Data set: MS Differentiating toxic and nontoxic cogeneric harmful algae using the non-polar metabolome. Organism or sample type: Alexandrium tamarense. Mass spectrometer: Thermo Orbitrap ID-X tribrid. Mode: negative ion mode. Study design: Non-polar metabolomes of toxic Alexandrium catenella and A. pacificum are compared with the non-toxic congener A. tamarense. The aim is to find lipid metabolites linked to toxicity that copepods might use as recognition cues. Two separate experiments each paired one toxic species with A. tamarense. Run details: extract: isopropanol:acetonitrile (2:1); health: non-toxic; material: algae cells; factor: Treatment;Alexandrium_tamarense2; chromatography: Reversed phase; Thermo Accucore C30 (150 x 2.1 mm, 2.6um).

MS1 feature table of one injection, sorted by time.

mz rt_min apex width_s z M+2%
677.572 3.71 2.6e5 10 1 -
720.448 3.71 2.5e5 4 1 -
969.756 3.71 1.9e5 3 1 -
709.599 3.71 1.8e5 11 - -
763.646 3.71 1.7e5 12 - -
664.516 3.71 1.5e5 7 - -
311.296 3.71 1.4e5 6 - -
968.684 3.71 1.4e5 7 - -
525.465 3.71 1.3e5 4 - -
686.500 3.72 7.1e5 3 1 -
833.554 3.72 4.6e5 4 - -
451.416 3.72 4.2e5 10 1 -
481.427 3.72 4.1e5 11 1 -
695.526 3.72 4.1e5 4 1 -
1239.652 3.72 3.6e5 4 1 -
651.557 3.72 3.4e5 11 1 -
686.477 3.72 3.4e5 5 1 -
509.459 3.72 3.3e5 6 1 -
746.506 3.72 3.3e5 4 1 -
707.619 3.72 2.9e5 11 - -
1279.811 3.72 2.0e5 3 1 -
723.614 3.72 1.9e5 11 1 -
749.515 3.72 1.8e5 2 - -
695.631 3.72 1.8e5 6 1 -
777.662 3.72 1.7e5 11 - -
807.672 3.72 1.6e5 11 - -
779.641 3.72 1.5e5 11 1 -
736.618 3.72 1.5e5 11 - -
1024.566 3.72 1.4e5 2 - -
715.500 3.73 2.3e5 4 1 -
649.541 3.73 1.6e5 11 1 -
1031.561 3.73 1.6e5 6 1 -
819.574 3.74 8.9e5 4 1 16
794.506 3.74 6.8e5 5 1 14
820.530 3.74 6.4e5 3 1 -
967.508 3.74 4.3e5 5 1 -
902.637 3.74 1.9e5 9 - -
816.519 3.74 1.9e5 5 - -
842.579 3.75 5.0e5 7 1 -
622.549 3.75 3.1e5 11 1 -
789.516 3.75 2.8e5 4 1 -
751.646 3.75 1.6e5 12 - -
635.453 3.76 7.8e5 4 1 -
507.443 3.76 7.7e5 5 1 -
439.416 3.76 6.4e5 6 1 -
299.099 3.76 3.8e5 9 - -
647.537 3.76 2.0e5 4 - -
705.604 3.76 1.9e5 11 - -
750.634 3.76 1.5e5 11 - -
665.609 3.76 1.5e5 10 - -
794.488 3.76 1.4e5 2 - -
737.630 3.76 1.4e5 12 - -
1009.611 3.76 1.4e5 3 1 -
1139.621 3.76 1.4e5 3 - -
812.478 3.76 1.3e5 2 - -
791.677 3.76 1.3e5 11 - -
705.640 3.76 1.3e5 9 - -
688.516 3.77 6.0e5 4 1 -
693.471 3.77 3.8e5 4 1 -
522.498 3.77 3.8e5 6 - -
906.632 3.77 3.2e5 3 1 -
765.516 3.77 2.9e5 4 1 -
719.620 3.77 2.9e5 9 - -
748.498 3.77 2.4e5 3 - -
345.104 3.77 2.2e5 11 - -
634.505 3.77 2.0e5 3 - -
1027.583 3.77 2.0e5 2 - -
593.551 3.77 1.5e5 11 - -
887.514 3.77 1.5e5 3 - -
769.436 3.77 1.4e5 2 - -
670.482 3.77 1.4e5 4 - -
861.499 3.77 1.3e5 2 - -
607.567 3.78 8.3e5 3 1 -
698.468 3.78 8.0e5 3 - -
649.577 3.78 5.9e5 6 1 -
453.432 3.78 4.7e5 3 1 -
776.545 3.78 3.5e5 4 1 -
859.667 3.78 2.2e5 4 1 -
637.577 3.78 2.1e5 11 1 -
721.635 3.78 2.1e5 9 - -
679.624 3.78 1.8e5 10 1 -
779.677 3.78 1.5e5 7 - -
779.499 3.78 1.4e5 6 1 -
647.433 3.79 2.1e5 2 - -
1760.197 3.79 1.4e5 2 - -
1266.922 3.79 1.3e5 2 - -
913.586 3.80 4.4e5 9 1 -
1455.055 3.80 3.9e5 3 1 57
802.561 3.82 2.4e5 10 1 -
1713.184 3.82 1.5e5 6 1 -
784.573 3.82 2.2e5 3 - -
1897.245 3.82 2.1e5 3 - -
834.567 3.83 7.1e5 6 - -
1607.172 3.85 5.4e5 7 1 60
1519.090 3.85 2.7e5 4 1 47
836.564 3.85 2.6e5 6 - -
1544.161 3.86 1.8e5 4 1 64
716.488 3.86 1.7e5 5 - -
784.574 3.88 1.7e5 3 - -
1365.950 3.89 9.0e5 4 1 57
846.529 3.89 4.4e5 4 1 -
727.516 3.89 3.6e5 3 1 -
597.452 3.89 1.6e5 6 - -
776.517 3.89 1.4e5 3 - -
870.610 3.90 7.5e5 5 1 25
912.582 3.90 6.8e5 10 - -
521.495 3.90 2.3e5 5 - -
606.555 3.90 1.9e5 8 - -
730.503 3.90 1.5e5 4 1 -
649.468 3.91 7.7e5 4 1 -
649.577 3.91 4.7e5 11 1 -
551.506 3.91 4.4e5 5 1 -
481.427 3.91 4.1e5 4 1 -
451.416 3.91 3.0e5 4 1 -
738.532 3.91 2.2e5 4 1 -
551.469 3.91 1.5e5 7 - -
717.474 3.91 1.5e5 4 1 -
653.457 3.91 1.4e5 4 - -
586.483 3.92 7.7e5 2 1 -
635.562 3.92 7.3e5 9 1 12
972.627 3.92 5.7e5 4 1 17
521.459 3.92 5.7e5 5 1 -
679.588 3.92 3.6e5 11 - -
700.477 3.92 3.4e5 3 1 -
693.604 3.92 3.2e5 11 - -
819.451 3.92 2.7e5 4 1 -
695.445 3.92 2.4e5 4 1 34
523.474 3.92 2.0e5 4 1 -
875.562 3.92 1.9e5 4 1 -
609.546 3.92 1.9e5 13 - -
618.474 3.92 1.9e5 2 - -
665.572 3.92 1.6e5 19 - -
691.588 3.92 1.6e5 11 1 -
736.493 3.92 1.5e5 4 - -
623.562 3.93 8.6e5 6 1 -
671.510 3.93 3.8e5 6 - -
605.551 3.93 3.2e5 11 - -
772.558 3.93 3.1e5 4 1 -
439.416 3.93 2.2e5 7 - -
677.573 3.93 2.1e5 4 - -
591.535 3.93 2.0e5 6 1 -
695.619 3.93 1.7e5 4 1 -
453.432 3.93 1.7e5 6 - -
681.604 3.93 1.7e5 4 - -
579.499 3.93 1.6e5 6 - -
705.604 3.93 1.6e5 32 1 -
765.625 3.93 1.5e5 6 1 -
689.609 3.93 1.5e5 4 - -
585.328 3.93 1.4e5 4 - -
647.562 3.93 1.4e5 22 - -
651.557 3.93 1.3e5 12 - -
523.511 3.93 1.3e5 4 1 -
622.460 3.93 2.6e5 4 - -
1276.938 3.93 2.1e5 3 1 -
566.523 3.93 1.8e5 12 - -
469.402 3.93 1.7e5 3 - -
593.515 3.93 1.7e5 4 1 -
1615.129 3.93 1.4e5 3 1 -
621.546 3.94 3.3e5 10 - -
638.500 3.94 3.2e5 4 1 -
173.435 3.94 1.7e5 9 - -
862.626 3.95 3.5e5 4 1 -
871.558 3.95 2.8e5 4 1 -
1203.955 3.95 1.8e5 2 1 -
684.449 3.95 1.7e5 4 - -
1560.027 3.95 1.7e5 3 1 -
672.514 3.95 1.5e5 6 - -
883.519 3.96 9.2e5 4 1 15
1632.072 3.96 5.9e5 3 1 85
746.506 3.96 5.0e5 8 1 29
745.541 3.96 4.6e5 4 1 -
1433.001 3.96 3.6e5 3 1 52
1567.092 3.96 2.7e5 3 1 -
669.450 3.96 2.3e5 8 1 -
772.513 3.96 2.3e5 6 1 -
851.508 3.96 2.0e5 3 1 -
915.457 3.96 2.0e5 3 - -
779.677 3.96 1.5e5 7 - -
674.476 3.96 1.5e5 5 - -
1459.018 3.96 1.4e5 3 1 -
1123.665 3.96 1.4e5 4 - -
633.546 3.96 1.4e5 18 - -
996.658 3.97 4.1e5 5 1 30
1040.901 3.98 3.6e5 3 1 -
750.553 3.98 1.7e5 3 1 -
1239.972 3.99 3.2e5 3 1 37
1066.917 3.99 2.9e5 3 1 27
771.518 3.99 2.6e5 3 1 34
678.474 3.99 1.9e5 5 - -
735.615 3.99 1.9e5 12 1 -
231.932 3.99 1.8e5 9 - -
1107.318 3.99 1.6e5 5 1 -
675.484 4.00 9.0e5 11 - -
459.409 4.00 8.5e5 4 1 36
583.414 4.00 7.5e5 4 1 -
790.561 4.00 5.6e5 4 1 -
651.484 4.00 4.6e5 4 1 -
501.396 4.00 4.5e5 4 1 -
967.508 4.00 4.0e5 6 1 -
383.353 4.00 3.5e5 4 1 -
